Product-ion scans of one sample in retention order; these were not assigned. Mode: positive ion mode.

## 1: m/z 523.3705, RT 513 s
strong (>30%): 309.2846 521.3533 523.3710
medium (5-30%): 209.0819 211.0986 310.2900 313.2823 520.3810
weak (<5%): 83.0875 91.0546 342.3187 520.3168

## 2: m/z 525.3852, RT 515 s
strong (>30%): 523.3719 525.3870
medium (5-30%): 211.0965 267.1225 313.2824 522.3635
weak (<5%): 314.2859 341.3130 522.6122 523.2593 523.6046

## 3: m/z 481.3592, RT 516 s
strong (>30%): 481.3597
medium (5-30%): 125.0996 189.1131 479.3035 479.3426 479.3832
weak (<5%): 97.1047 109.1038 123.1212 227.1316 478.3368

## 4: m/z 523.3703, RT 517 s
strong (>30%): 523.3702
medium (5-30%): 521.3558
weak (<5%): 209.0813 211.0980 267.1269 309.2822 313.2819 341.3088

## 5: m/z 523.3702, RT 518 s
strong (>30%): 523.3710
medium (5-30%): 521.3559
weak (<5%): 149.1005 267.1245 309.2850 341.3150

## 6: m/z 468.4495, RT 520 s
strong (>30%): 311.3011 368.3592 468.4500
medium (5-30%): 102.0938 123.1192 312.3044 328.3261 369.3639 465.3422 466.3535
weak (<5%): 84.0837 128.1097 329.3325 370.3652

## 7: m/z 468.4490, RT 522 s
strong (>30%): 311.3005 368.3589 468.4504
medium (5-30%): 102.0933 312.3019 328.3273 329.3306 369.3618 413.3853
weak (<5%): 85.0665 95.0880 109.1031 123.1210 133.1033 370.3656 465.3370

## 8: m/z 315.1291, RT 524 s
strong (>30%): 105.0358 149.0618
medium (5-30%): 150.0683
weak (<5%): 106.0390

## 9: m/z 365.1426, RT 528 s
strong (>30%): 365.1419
medium (5-30%): 95.0881 105.0713 107.0900 109.1029 131.0885 133.1030 135.1183 145.1043 147.1171 157.1044 159.1195 161.1361 173.1370 199.1525 213.1661 243.1043
weak (<5%): 81.0722 83.0871 91.0554 93.0717 119.0877 123.1191 149.0243 151.1539 185.1374 363.3474 363.3771

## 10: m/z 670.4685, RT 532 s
strong (>30%): 670.4672
medium (5-30%): 407.2102
weak (<5%): 99.0819 115.0759 117.0911 118.0953 157.1052 175.1349 177.1179 184.0768 279.0003 283.1813 283.2695 331.2224 365.1418 389.2583 408.2075 425.3506 447.3010 505.3446 563.3951 617.3174 621.4275 667.4504 667.5262 668.5245

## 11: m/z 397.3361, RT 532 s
strong (>30%): 397.3356
medium (5-30%): 109.1028 133.1013 145.1031 147.1232 159.1229 173.1324 395.3720

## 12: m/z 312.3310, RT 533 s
strong (>30%): 149.0618 312.3319
medium (5-30%): 88.0775 105.0354
weak (<5%): 93.0745 150.0624 310.3168

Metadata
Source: Homo sapiens
Mass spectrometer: maXis
Preparation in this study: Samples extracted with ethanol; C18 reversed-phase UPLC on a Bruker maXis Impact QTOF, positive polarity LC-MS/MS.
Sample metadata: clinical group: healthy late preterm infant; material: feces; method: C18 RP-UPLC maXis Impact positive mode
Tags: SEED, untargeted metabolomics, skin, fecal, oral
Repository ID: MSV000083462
